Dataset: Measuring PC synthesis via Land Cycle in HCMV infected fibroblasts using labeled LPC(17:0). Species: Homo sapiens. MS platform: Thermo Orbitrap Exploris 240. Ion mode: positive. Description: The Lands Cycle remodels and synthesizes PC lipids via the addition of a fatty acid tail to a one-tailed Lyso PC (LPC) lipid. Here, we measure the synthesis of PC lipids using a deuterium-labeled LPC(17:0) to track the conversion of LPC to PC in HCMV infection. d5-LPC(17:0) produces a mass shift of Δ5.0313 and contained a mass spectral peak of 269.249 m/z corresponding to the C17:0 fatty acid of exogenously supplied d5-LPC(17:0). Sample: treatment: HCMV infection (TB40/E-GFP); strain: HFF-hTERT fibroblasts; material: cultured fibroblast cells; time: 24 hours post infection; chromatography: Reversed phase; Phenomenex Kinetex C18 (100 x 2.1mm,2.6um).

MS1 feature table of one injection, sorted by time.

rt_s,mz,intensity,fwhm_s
457,815.5748,3.7e5,10
457,502.4102,3.5e5,6
457,848.6148,3.0e5,15
458,552.5348,6.1e5,4
458,908.6335,3.4e5,4
459,886.6514,4.3e5,3
459,756.5892,4.2e5,18
459,535.3967,3.5e5,6
460,866.5394,6.3e5,3
460,821.0829,3.9e5,9
460,450.3577,2.6e5,9
460,912.5232,2.3e5,8
460,690.5427,2.2e5,11
460,809.0828,5.7e5,8
460,338.3417,4.4e5,855
460,228.9662,3.2e5,14
461,624.6399,6.5e5,6
461,825.5585,5.0e5,10
461,1572.1906,4.3e5,8
461,282.2789,3.7e5,4
461,870.5521,2.7e5,8
461,849.6179,2.1e5,8
462,770.5064,4.5e5,6
462,641.5457,4.5e5,5
462,1117.7794,4.3e5,4
462,828.5734,3.5e5,7
462,698.2542,2.0e5,14
463,696.6129,5.9e5,3
463,635.4641,5.8e5,7
463,765.5610,5.5e5,6
463,1512.1355,5.1e5,4
463,1172.7411,5.0e5,2
463,1200.7761,4.6e5,4
463,1488.1354,4.2e5,4
463,834.5223,3.4e5,14
463,597.5085,2.9e5,6
463,890.5392,2.7e5,6
463,804.5887,2.1e5,7
463,732.6089,1.8e5,12
464,1151.8130,6.0e5,5
464,848.5551,3.6e5,13
464,789.5437,2.7e5,5
465,561.5237,5.4e5,6
465,740.4987,2.9e5,5
465,917.5593,2.5e5,13
465,804.5738,2.4e5,14
465,831.6341,2.2e5,6
465,777.5449,1.6e5,5
465,636.5920,4.2e5,5
465,900.5684,4.0e5,17
465,442.2280,2.4e5,14
466,704.5593,4.6e5,4
466,550.2173,2.3e5,3
466,815.5748,1.2e5,6
467,782.6492,4.4e5,5
467,721.5565,2.7e5,10
467,502.4101,2.5e5,44
468,804.6313,4.3e5,6
468,818.5897,4.3e5,14
468,731.5413,2.4e5,6
469,864.5702,3.5e5,15
469,485.2726,2.7e5,22
469,568.5660,2.6e5,9
469,773.5253,2.6e5,4
469,837.5450,1.9e5,14
469,820.5213,5.3e5,5
469,781.6182,4.0e5,10
469,816.5502,3.9e5,4
470,600.5195,5.8e5,8
470,644.5729,2.6e5,10
470,1161.8063,2.0e5,3
470,1182.7849,1.9e5,3
470,536.3998,1.4e5,4
471,569.4768,5.5e5,4
471,366.3730,1.2e5,9
472,1356.9087,3.7e5,5
472,1504.1092,3.3e5,6
472,1527.0956,2.5e5,6
472,251.1641,1.7e5,10
472,427.1726,1.4e5,14
472,667.6709,5.5e5,5
472,1520.1016,4.6e5,4
472,611.5395,4.2e5,6
472,530.5293,3.6e5,4
472,592.5464,3.5e5,3
472,790.5143,3.4e5,10
472,844.6049,3.4e5,25
472,1546.1122,2.2e5,5
472,826.5948,1.3e5,4
473,814.5318,5.0e5,6
473,1144.7676,4.6e5,5
473,1539.1163,4.4e5,3
473,886.6308,3.3e5,6
473,806.6046,3.0e5,12
473,1544.0998,2.9e5,4
473,1538.1101,2.8e5,3
473,371.1011,2.4e5,23
473,858.4915,1.2e5,4
473,833.2405,1.1e5,7
474,1514.1138,5.8e5,4
474,784.5246,5.4e5,4
474,847.6883,4.4e5,4
474,802.5734,4.1e5,3
474,850.5708,2.9e5,14
474,380.3522,2.8e5,6
474,400.1812,2.4e5,26
474,707.5409,2.2e5,11
474,562.4099,1.8e5,35
474,781.5555,1.5e5,10
474,479.3924,1.4e5,6
475,763.7278,3.5e5,5
475,858.5199,3.5e5,5
475,822.6568,2.7e5,4
475,419.3155,2.0e5,10
476,772.6107,4.1e5,9
476,783.6082,3.9e5,18
476,1148.8015,3.4e5,5
476,1170.7829,2.2e5,4
477,717.5618,4.6e5,12
477,765.6087,3.2e5,10
477,822.5370,2.8e5,7
477,840.5472,2.2e5,6
477,523.5196,1.4e5,3
477,835.5255,1.3e5,7
477,757.5556,1.3e5,6
477,808.6373,5.6e5,9
477,1221.3465,3.8e5,3
477,523.4720,3.4e5,4
478,414.2694,1.8e5,6
480,902.5839,4.4e5,11
480,892.5556,1.7e5,8
480,422.2172,1.5e5,8
480,520.4359,1.3e5,9
481,818.6463,5.0e5,3
481,816.5484,3.0e5,10
481,574.5553,1.8e5,5
481,612.1807,1.6e5,6
481,761.6528,6.0e5,7
481,850.6302,3.8e5,9
481,634.5401,3.1e5,5
481,901.6370,2.9e5,9
481,808.6204,2.7e5,10
481,919.5746,2.6e5,12
481,831.6938,2.4e5,9
481,870.5526,1.9e5,13
481,579.4019,1.8e5,21
481,616.4626,1.8e5,7
481,837.6634,1.8e5,7
481,873.5709,1.6e5,6
481,464.2643,1.6e5,18
482,639.4955,2.7e5,5
482,718.6336,2.2e5,6
482,762.5281,1.4e5,8
482,617.5132,1.3e5,4
482,489.4154,1.3e5,20
482,306.2767,1.2e5,6
483,800.1084,3.4e5,6
483,946.5719,3.0e5,9
483,823.0982,2.8e5,9
483,635.5434,2.1e5,6
483,550.5559,1.9e5,4
484,811.0994,6.3e5,8
484,814.6760,5.5e5,10
484,756.5799,5.2e5,5
484,758.6051,4.3e5,16
484,766.6543,4.1e5,5
484,564.4313,2.8e5,29
484,822.1235,2.5e5,7
484,668.6183,1.7e5,5
484,864.5708,1.4e5,14
485,868.5552,5.3e5,14
485,704.5580,3.9e5,10
485,531.4447,3.3e5,28
485,734.6056,2.3e5,15
485,549.4877,2.2e5,5
485,726.5400,1.4e5,8
485,1118.7912,3.3e5,4
485,974.7489,2.2e5,3
485,646.6130,1.6e5,3
485,754.5356,1.5e5,10
486,1202.7911,3.8e5,4
486,804.6334,2.9e5,6
486,960.7334,2.3e5,3
486,872.5671,2.2e5,12
486,572.4882,1.6e5,26
487,822.6531,4.0e5,13
487,888.6464,3.5e5,17
487,802.6771,1.6e5,9
487,843.5925,1.5e5,4
488,581.5614,1.7e5,3
489,940.5546,1.6e5,19
489,866.5872,1.4e5,18
489,299.0615,8.2e4,6
489,802.5713,6.4e5,9
489,593.5975,6.4e5,6
489,694.4950,3.4e5,5
489,682.5740,2.0e5,5
489,823.6559,1.8e5,6
489,778.5889,1.6e5,3
489,765.6420,1.6e5,13
489,817.5765,1.2e5,8
489,837.5454,1.1e5,9
490,798.5372,4.8e5,5
490,837.6828,4.0e5,9
490,918.7083,3.4e5,3
490,604.6024,2.0e5,3
490,824.5533,1.8e5,12
490,1070.7565,1.5e5,3
490,589.5549,1.2e5,6
490,460.3057,1.1e5,13
490,888.5857,1.0e5,5
491,774.5372,6.1e5,6
491,587.5481,4.5e5,3
491,784.6214,3.3e5,16
491,885.7842,2.6e5,5
491,886.7884,2.5e5,3
491,761.7124,2.2e5,6
491,848.6124,2.0e5,15
491,904.6003,1.9e5,15
491,699.2548,1.5e5,4
491,424.2175,1.1e5,14
491,282.2790,1.0e5,9
491,834.2376,9.2e4,13
492,610.5401,3.1e5,6
492,771.6364,2.7e5,6
492,603.5349,1.5e5,6
492,520.4358,1.4e5,9
492,674.5042,1.3e5,13
492,531.4622,1.2e5,12
492,846.6353,1.1e5,6
492,517.4464,8.8e4,9
493,624.2358,6.4e5,5
493,848.6366,3.3e5,3
493,615.4954,2.9e5,9
493,502.3525,2.5e5,35
493,846.6205,2.0e5,24
493,221.1172,1.1e5,5
493,306.2766,1.1e5,6
493,735.6083,9.0e4,6
494,778.5719,4.2e5,11
494,842.5631,3.3e5,5
494,630.6180,3.2e5,4
494,575.5029,2.4e5,5
494,876.6690,2.3e5,5
494,694.6336,1.9e5,6
494,684.5557,1.6e5,3
494,1138.8167,1.4e5,3
494,894.5716,6.9e4,4
495,865.6497,6.3e5,15
495,825.6833,4.6e5,11
495,760.6211,2.9e5,13
495,1296.3630,2.4e5,3
495,235.1692,1.9e5,36
495,790.5720,1.7e5,9
495,479.3924,1.2e5,5
495,843.5926,8.7e4,6
496,811.6400,8.4e4,22
497,847.6236,1.2e5,10
497,355.0699,1.0e5,6
497,440.3582,8.8e4,5
497,801.5563,7.9e4,6
497,804.5895,2.6e5,6
497,780.6337,1.4e5,6
498,1150.8180,1.5e5,5
498,823.1583,1.3e5,8
498,972.6435,1.1e5,11
498,807.5719,7.9e4,10
498,847.6641,7.0e4,6
499,796.5825,5.1e5,7
499,614.5869,3.2e5,3
499,626.5866,2.2e5,6
499,632.5973,2.0e5,4
499,877.6363,1.8e5,11
499,644.5972,1.7e5,6
499,720.6494,1.6e5,7
499,687.1996,1.2e5,52
499,396.3320,9.8e4,4
499,654.5783,9.7e4,4
500,808.6629,4.8e5,3
500,786.6809,4.2e5,4
500,636.5558,3.1e5,6
500,823.1306,1.8e5,7
500,776.6047,1.6e5,7
500,818.5635,1.3e5,6
500,865.1455,7.9e4,7
501,1215.9914,5.4e5,3
501,852.6453,4.8e5,14
501,597.5086,3.5e5,5
501,1000.7644,2.7e5,4
501,641.5112,2.6e5,6
501,612.5922,2.4e5,14
501,601.5192,2.4e5,5
501,965.6232,1.5e5,15
501,872.6364,1.4e5,24
501,823.6617,9.0e4,8
501,462.1465,8.0e4,16
501,605.5499,7.1e4,7
502,636.5920,6.6e5,5
502,641.5457,6.1e5,4
502,594.5817,4.4e5,6
502,839.6791,3.2e5,11
502,851.6386,3.1e5,11
502,616.5631,3.0e5,3
502,1022.7468,2.9e5,3
502,693.5632,2.9e5,3
502,687.4775,2.2e5,4
502,898.6381,2.2e5,8
502,704.4676,1.1e5,3
502,961.6113,1.1e5,13
502,830.6545,1.1e5,17
502,1009.7669,1.0e5,3
502,836.1662,3.9e5,6
502,893.6232,3.6e5,13
502,203.0811,3.0e5,14
502,653.5708,2.0e5,3
502,891.6652,1.8e5,14
502,426.3191,1.6e5,11
502,203.0855,1.5e5,11
502,1244.0232,1.4e5,3
502,933.6323,9.4e4,13
503,812.6965,4.7e5,4
503,834.6778,4.1e5,3
503,663.4955,3.7e5,6
503,920.6424,3.4e5,13
503,806.6048,3.2e5,8
503,971.6395,2.7e5,11
503,817.6953,2.5e5,11
503,669.5771,2.1e5,4
503,341.2685,1.3e5,12
503,503.3560,8.2e4,27
504,798.6806,4.8e5,4
504,820.6629,4.3e5,5
504,822.5979,3.6e5,7
504,897.6353,2.5e5,12
504,724.6444,2.0e5,7
504,806.6495,1.9e5,6
504,610.5764,1.3e5,3
504,828.5871,1.2e5,4
504,966.6261,9.7e4,9
505,829.6505,3.0e5,15
505,890.6619,2.8e5,15
505,890.7430,1.2e5,5
505,844.5788,1.1e5,6
505,842.5889,9.8e4,19
505,847.6236,9.4e4,12
505,872.7320,7.7e4,9
505,1039.6276,7.6e4,9
506,642.5788,6.4e5,6
506,748.6215,5.3e5,15
506,721.7176,2.8e5,8
506,313.2736,2.2e5,5
506,607.4695,2.0e5,5
506,656.6186,1.8e5,5
506,747.7136,1.8e5,6
506,628.5869,1.7e5,4
506,844.6647,1.4e5,6
506,646.5937,1.3e5,6
506,420.2188,7.2e4,29
506,584.5762,6.0e4,6
506,823.6007,2.2e5,7
506,824.6965,2.1e5,4
506,846.6779,1.8e5,3
506,509.4563,9.6e4,4
506,341.3049,7.5e4,7
507,828.6473,4.9e5,15
507,610.4100,7.3e4,27
507,725.3654,6.6e4,8
508,380.3522,3.5e5,4
508,560.4792,1.2e5,33
508,569.3665,9.1e4,35
508,258.2701,9.0e4,18
508,840.5724,7.7e4,17
509,684.5896,5.4e5,4
509,756.6341,2.4e5,5
509,578.5867,1.8e5,3
509,749.7115,1.6e5,3
509,760.6214,1.0e5,6
509,614.5713,9.7e4,5
509,840.7277,8.5e4,6
509,402.2083,7.6e4,21
509,642.3422,5.3e4,11
510,579.5346,1.8e5,7
510,619.5272,1.2e5,7
510,837.5446,8.8e4,5
510,605.5502,6.2e4,15
510,596.5974,2.0e5,5
510,1186.8151,1.7e5,4
510,827.5726,9.2e4,7
510,633.4852,9.0e4,6
510,454.3738,6.2e4,29
511,696.6496,5.5e5,5
511,804.5871,3.7e5,7
511,1164.8334,2.6e5,4
511,654.6029,6.6e4,4
512,774.6370,6.0e5,15
512,733.7177,2.6e5,4
512,610.5920,1.4e5,3
512,759.7138,1.3e5,3
512,1368.3829,1.1e5,3
512,716.6759,1.0e5,4
